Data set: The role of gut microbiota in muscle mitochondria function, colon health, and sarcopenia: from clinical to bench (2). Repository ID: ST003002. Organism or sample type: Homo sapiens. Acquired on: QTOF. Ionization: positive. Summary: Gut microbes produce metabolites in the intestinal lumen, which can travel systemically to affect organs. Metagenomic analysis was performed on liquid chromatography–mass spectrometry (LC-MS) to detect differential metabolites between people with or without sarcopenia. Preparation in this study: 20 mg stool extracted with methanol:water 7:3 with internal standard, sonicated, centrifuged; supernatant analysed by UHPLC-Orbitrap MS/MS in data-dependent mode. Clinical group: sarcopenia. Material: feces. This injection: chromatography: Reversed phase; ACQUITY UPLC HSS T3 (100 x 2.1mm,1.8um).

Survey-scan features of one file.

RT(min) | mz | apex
1.65 | 260.1 | 1.0e3
1.65 | 223.1 | 8.4e2
1.65 | 214.1 | 7.8e2
1.65 | 141.0 | 7.2e2
1.65 | 199.1 | 6.4e2
1.65 | 252.1 | 4.3e2
1.65 | 154.0 | 4.1e2
1.65 | 256.2 | 4.1e2
1.65 | 278.1 | 3.9e2
1.65 | 69.5 | 3.7e2
1.65 | 256.1 | 3.3e2
1.65 | 251.1 | 3.2e2
1.65 | 55.0 | 2.7e2
1.65 | 263.0 | 2.5e2
1.65 | 326.2 | 2.4e2
1.66 | 174.1 | 1.5e3
1.66 | 312.1 | 9.0e2
1.66 | 289.9 | 5.1e2
1.66 | 190.0 | 4.5e2
1.66 | 196.1 | 4.3e2
1.66 | 324.1 | 3.7e2
1.66 | 61.5 | 3.5e2
1.66 | 150.1 | 1.4e3
1.66 | 246.1 | 1.0e3
1.66 | 191.0 | 5.1e2
1.66 | 125.0 | 4.9e2
1.67 | 304.2 | 1.7e3
1.67 | 178.0 | 5.4e2
1.67 | 314.2 | 4.9e2
1.67 | 277.1 | 4.7e2
1.67 | 212.1 | 4.4e2
1.67 | 124.0 | 4.3e2
1.67 | 240.1 | 3.8e2
1.67 | 97.0 | 3.4e2
1.67 | 133.9 | 3.0e2
1.68 | 254.1 | 1.2e3
1.68 | 222.1 | 6.2e2
1.68 | 79.1 | 4.2e2
1.68 | 360.2 | 2.5e2
1.68 | 162.1 | 2.2e2
1.69 | 232.1 | 6.2e2
1.69 | 53.0 | 6.1e2
1.69 | 243.1 | 3.5e2
1.69 | 195.1 | 2.9e2
1.70 | 225.1 | 5.0e2
1.70 | 230.2 | 3.7e2
1.70 | 157.1 | 3.3e2
1.70 | 172.0 | 8.0e2
1.70 | 224.1 | 5.1e2
1.70 | 293.1 | 3.1e2
1.71 | 83.0 | 1.2e3
1.71 | 338.2 | 2.7e2
1.72 | 199.1 | 5.0e2
1.72 | 265.1 | 3.9e2
1.72 | 190.1 | 3.4e2
1.72 | 328.1 | 2.9e2
1.73 | 232.0 | 1.6e3
1.73 | 171.0 | 1.6e3
1.73 | 114.0 | 8.1e2
1.73 | 172.0 | 6.8e2
1.73 | 211.1 | 6.3e2
1.73 | 337.2 | 3.7e2
1.73 | 87.0 | 3.3e2
1.73 | 323.2 | 3.1e2
1.73 | 81.1 | 2.9e2
1.73 | 325.2 | 2.8e2
1.73 | 213.0 | 2.7e2
1.74 | 298.1 | 1.3e3
1.74 | 143.1 | 8.0e2
1.74 | 304.2 | 4.4e2
1.74 | 239.1 | 3.4e2
1.74 | 217.0 | 2.9e2
1.75 | 159.1 | 1.5e3
1.75 | 166.1 | 1.4e3
1.75 | 448.2 | 9.8e2
1.75 | 170.0 | 6.5e2
1.75 | 234.1 | 4.9e2
1.75 | 170.1 | 4.3e2
1.75 | 342.2 | 3.8e2
1.75 | 307.1 | 3.5e2
1.75 | 74.1 | 3.4e2
1.75 | 174.2 | 1.1e3
1.75 | 151.1 | 9.3e2
1.75 | 71.0 | 8.8e2
1.75 | 215.1 | 6.1e2
1.75 | 238.1 | 5.1e2
1.75 | 57.0 | 4.4e2
1.75 | 308.1 | 3.7e2
1.75 | 69.1 | 3.3e2
1.76 | 113.0 | 6.9e2
1.76 | 212.1 | 4.4e2
1.76 | 241.1 | 3.3e2
1.76 | 74.9 | 2.5e2
1.77 | 187.1 | 1.3e3
1.77 | 195.1 | 9.0e2
1.77 | 209.1 | 8.4e2
1.77 | 249.1 | 4.3e2
1.77 | 329.2 | 4.0e2
1.78 | 246.1 | 7.5e2
1.78 | 131.1 | 6.8e2
1.78 | 324.1 | 4.1e2
1.78 | 210.1 | 4.0e2
1.79 | 119.0 | 9.4e2
1.79 | 245.1 | 2.5e2
1.80 | 114.1 | 5.5e2
1.80 | 481.2 | 5.5e2
1.80 | 289.0 | 4.2e2
1.80 | 248.1 | 6.6e2
1.80 | 302.1 | 4.1e2
1.80 | 780.3 | 3.7e2
1.80 | 361.0 | 3.2e2
1.81 | 204.0 | 1.7e3
1.81 | 339.0 | 1.6e3
1.81 | 369.1 | 1.3e3
1.81 | 260.2 | 1.0e3
1.81 | 280.0 | 7.4e2
1.81 | 444.1 | 4.9e2
1.81 | 295.1 | 4.6e2
1.81 | 391.1 | 3.0e2
1.81 | 230.1 | 2.8e2
1.82 | 93.1 | 1.6e3
1.82 | 267.0 | 1.1e3
1.82 | 286.0 | 6.1e2
1.82 | 119.1 | 4.6e2
1.82 | 279.0 | 4.4e2
1.82 | 362.0 | 3.1e2
1.83 | 302.2 | 3.8e2
1.83 | 108.0 | 3.3e2
1.84 | 199.1 | 4.5e2
1.84 | 159.1 | 4.1e2
1.85 | 150.1 | 1.5e3
1.85 | 282.1 | 1.1e3
1.85 | 258.2 | 8.1e2
1.85 | 125.0 | 4.9e2
1.85 | 188.1 | 3.8e2
1.85 | 160.1 | 1.5e3
1.85 | 151.1 | 5.6e2
1.85 | 159.1 | 4.0e2
1.85 | 211.1 | 3.8e2
1.85 | 193.0 | 2.9e2
1.86 | 132.1 | 1.7e3
1.86 | 143.1 | 5.5e2
1.86 | 183.1 | 3.9e2
1.86 | 323.2 | 3.4e2
1.86 | 197.1 | 3.4e2
1.86 | 317.2 | 2.9e2
1.87 | 243.1 | 1.1e3
1.87 | 103.0 | 7.9e2
1.87 | 341.1 | 6.7e2
1.87 | 165.1 | 6.5e2
1.87 | 117.1 | 5.1e2
1.87 | 104.1 | 4.0e2
1.87 | 280.1 | 3.9e2
1.87 | 296.1 | 3.9e2
1.87 | 234.2 | 3.7e2
1.87 | 308.1 | 3.0e2
1.88 | 265.1 | 1.2e3
1.88 | 125.0 | 7.5e2
1.88 | 313.1 | 6.9e2
1.88 | 263.1 | 5.2e2
1.88 | 225.1 | 4.6e2
1.88 | 194.1 | 4.5e2
1.88 | 279.1 | 4.2e2
1.88 | 306.1 | 4.1e2
1.88 | 283.1 | 3.9e2
1.89 | 261.1 | 1.1e3
1.89 | 256.1 | 1.1e3
1.89 | 191.0 | 5.7e2
1.89 | 197.1 | 4.6e2
1.89 | 181.1 | 3.7e2
1.89 | 222.1 | 3.5e2
1.89 | 83.1 | 3.4e2
1.89 | 236.1 | 2.9e2
1.89 | 278.1 | 2.6e2
1.90 | 154.0 | 1.5e3
1.90 | 81.0 | 5.8e2
1.90 | 285.1 | 5.6e2
1.90 | 235.1 | 3.7e2
1.90 | 296.1 | 3.4e2
1.90 | 161.0 | 3.2e2
1.90 | 352.1 | 3.1e2
1.90 | 326.2 | 2.9e2
1.90 | 330.2 | 1.2e3
1.90 | 188.1 | 8.9e2
1.90 | 71.0 | 8.5e2
1.90 | 98.1 | 6.3e2
1.90 | 332.2 | 5.3e2
1.90 | 297.1 | 4.8e2
1.90 | 384.2 | 3.6e2
1.90 | 57.0 | 3.4e2
1.90 | 299.1 | 3.3e2
1.90 | 310.1 | 3.0e2
1.90 | 362.2 | 2.9e2
1.90 | 265.1 | 2.7e2
1.90 | 382.2 | 2.7e2
1.91 | 158.1 | 5.4e2
1.91 | 332.0 | 5.0e2
1.91 | 400.2 | 3.7e2
1.91 | 267.1 | 3.6e2
1.91 | 390.2 | 3.4e2
1.91 | 342.2 | 3.4e2
1.91 | 244.1 | 3.1e2
1.91 | 87.1 | 2.9e2
1.91 | 112.1 | 2.8e2
1.92 | 308.2 | 1.1e3
1.92 | 266.1 | 6.6e2
1.92 | 249.1 | 6.2e2
1.92 | 163.1 | 5.5e2
1.92 | 321.2 | 5.4e2
1.92 | 387.1 | 3.9e2
1.92 | 299.2 | 3.9e2
1.92 | 136.1 | 3.7e2
1.92 | 328.1 | 3.5e2
1.93 | 293.1 | 7.8e2
1.93 | 337.1 | 4.5e2
1.93 | 101.0 | 3.6e2
1.93 | 284.2 | 2.4e2
1.94 | 237.1 | 9.3e2
1.94 | 175.0 | 7.9e2
1.94 | 217.2 | 7.1e2
1.94 | 212.1 | 3.4e2
1.94 | 326.2 | 2.9e2
1.94 | 152.1 | 2.8e2
1.95 | 272.2 | 1.3e3
1.95 | 290.2 | 8.2e2
1.95 | 219.1 | 3.6e2
1.95 | 205.1 | 3.0e2
1.95 | 317.2 | 4.9e2
1.95 | 82.1 | 4.3e2
1.95 | 354.2 | 3.1e2
1.96 | 198.0 | 1.4e3
1.96 | 71.0 | 9.6e2
1.96 | 252.1 | 5.4e2
1.96 | 273.0 | 4.5e2
1.96 | 69.5 | 4.3e2
1.96 | 211.1 | 3.9e2
1.97 | 140.1 | 4.8e2
1.97 | 113.0 | 4.8e2
1.97 | 341.2 | 3.8e2
1.98 | 260.2 | 7.3e2
1.98 | 143.1 | 6.3e2
1.98 | 144.1 | 3.9e2
1.98 | 266.1 | 3.3e2
1.98 | 274.2 | 3.0e2
1.99 | 84.1 | 1.1e3
1.99 | 281.2 | 6.2e2
1.99 | 169.1 | 5.9e2
1.99 | 130.1 | 2.9e2
2.00 | 164.1 | 9.9e2
2.00 | 194.1 | 7.4e2
2.00 | 304.2 | 5.3e2
2.00 | 91.0 | 4.0e2
2.00 | 336.1 | 3.5e2
2.00 | 213.1 | 3.4e2
2.00 | 387.1 | 2.3e2
2.00 | 282.2 | 1.2e3
2.00 | 260.1 | 8.1e2
2.00 | 279.1 | 6.7e2
2.00 | 141.0 | 6.6e2
2.00 | 302.2 | 6.1e2
2.00 | 272.9 | 3.7e2
2.00 | 256.1 | 3.5e2
2.00 | 206.1 | 3.3e2
2.01 | 195.1 | 1.6e3
2.01 | 391.2 | 3.1e2
2.02 | 83.0 | 9.4e2
2.02 | 137.0 | 4.5e2
2.02 | 390.7 | 4.2e2
2.02 | 213.1 | 4.1e2
2.02 | 209.1 | 3.6e2
2.03 | 160.1 | 1.5e3
2.03 | 283.2 | 9.3e2
2.03 | 352.2 | 4.5e2
2.03 | 125.0 | 4.1e2
2.03 | 223.1 | 2.7e2
2.03 | 128.0 | 2.6e2
2.04 | 160.1 | 1.4e3
2.04 | 261.1 | 1.3e3
2.04 | 243.1 | 9.8e2
2.04 | 142.1 | 4.9e2
2.04 | 347.2 | 3.8e2
2.04 | 393.2 | 3.1e2
2.04 | 322.1 | 3.0e2
2.05 | 332.2 | 6.0e2
2.05 | 167.1 | 4.2e2
2.05 | 277.2 | 3.7e2
2.05 | 263.0 | 3.5e2
2.05 | 288.1 | 2.6e2
2.05 | 333.1 | 7.7e2
2.05 | 169.1 | 3.7e2
2.05 | 124.1 | 3.6e2
2.05 | 276.1 | 3.5e2
2.05 | 111.1 | 3.1e2
2.05 | 226.1 | 2.6e2
2.06 | 90.1 | 1.6e3
2.06 | 184.1 | 1.1e3
2.06 | 185.1 | 9.1e2
2.06 | 129.5 | 7.0e2
2.06 | 146.1 | 6.3e2
2.06 | 186.1 | 4.7e2
2.06 | 111.5 | 4.5e2
2.06 | 299.1 | 4.0e2
2.06 | 267.1 | 3.9e2
2.06 | 97.0 | 3.7e2
2.06 | 237.2 | 3.4e2
2.07 | 165.1 | 5.4e2
2.07 | 235.1 | 4.8e2
2.08 | 69.0 | 6.2e2
2.08 | 144.1 | 6.0e2
2.08 | 324.1 | 4.0e2
2.08 | 270.1 | 3.9e2
2.08 | 126.1 | 3.7e2
2.08 | 269.2 | 3.2e2
2.08 | 359.3 | 3.2e2
2.09 | 354.2 | 1.0e3
2.09 | 278.1 | 4.8e2
2.09 | 404.2 | 4.3e2
2.10 | 319.1 | 9.3e2
2.10 | 253.1 | 8.8e2
2.10 | 326.2 | 4.8e2
2.10 | 264.1 | 3.7e2
2.10 | 234.1 | 3.4e2
2.10 | 348.2 | 3.2e2
2.10 | 184.1 | 7.4e2
2.10 | 298.1 | 3.8e2
2.10 | 340.1 | 2.8e2
2.11 | 457.1 | 1.4e3
2.11 | 252.1 | 7.9e2
2.11 | 212.1 | 5.1e2
2.11 | 345.2 | 4.1e2
2.11 | 113.1 | 3.9e2
2.11 | 223.1 | 3.8e2
2.11 | 137.1 | 3.6e2
2.11 | 136.1 | 3.0e2
2.11 | 138.0 | 2.4e2
2.12 | 254.1 | 9.8e2
2.12 | 452.2 | 7.9e2
2.12 | 481.2 | 7.6e2
2.12 | 139.1 | 5.6e2
2.12 | 247.1 | 3.7e2
2.12 | 268.2 | 3.5e2
2.12 | 297.1 | 3.2e2
2.12 | 108.0 | 2.7e2
2.12 | 308.1 | 2.6e2
2.13 | 70.1 | 8.5e2
2.13 | 290.2 | 4.2e2
2.13 | 91.1 | 2.9e2
2.13 | 161.0 | 2.8e2
2.14 | 226.1 | 3.9e2
2.14 | 94.0 | 3.6e2
2.14 | 384.2 | 3.3e2
2.14 | 366.2 | 2.8e2
2.15 | 86.1 | 1.1e3
2.15 | 311.1 | 1.0e3
2.15 | 71.0 | 8.4e2
2.15 | 306.1 | 5.2e2
2.15 | 271.1 | 4.2e2
2.15 | 280.1 | 4.0e2
2.15 | 85.0 | 3.8e2
2.15 | 181.1 | 3.7e2
2.15 | 293.1 | 3.3e2
2.15 | 217.1 | 3.1e2
2.15 | 193.1 | 2.8e2
2.15 | 152.1 | 2.8e2
2.15 | 130.1 | 2.8e2
2.15 | 127.0 | 5.8e2
2.15 | 165.1 | 5.2e2
2.15 | 125.0 | 4.1e2
2.15 | 57.0 | 4.1e2
2.15 | 195.1 | 2.9e2
2.15 | 158.0 | 2.7e2
2.16 | 375.2 | 8.6e2
2.16 | 294.1 | 7.3e2
2.17 | 86.1 | 1.7e3
2.17 | 173.1 | 1.6e3
2.17 | 236.1 | 6.8e2
2.17 | 278.2 | 5.4e2
2.18 | 253.2 | 1.1e3
2.18 | 84.1 | 8.9e2
2.18 | 318.2 | 4.9e2
2.18 | 222.1 | 4.1e2
2.18 | 190.0 | 3.7e2
2.18 | 363.2 | 2.9e2
2.19 | 238.1 | 1.6e3
2.19 | 348.2 | 7.1e2
2.19 | 156.1 | 6.6e2
2.19 | 260.1 | 6.1e2
2.19 | 223.1 | 5.0e2
2.19 | 331.2 | 4.7e2
2.19 | 114.1 | 3.6e2
2.19 | 109.0 | 2.6e2
2.20 | 72.1 | 1.7e3
2.20 | 143.0 | 1.1e3
2.20 | 304.2 | 6.7e2
2.20 | 141.0 | 6.1e2
2.20 | 112.0 | 5.5e2
2.20 | 79.1 | 3.5e2
2.20 | 228.1 | 3.2e2
2.20 | 194.1 | 4.5e2
2.20 | 125.0 | 4.1e2
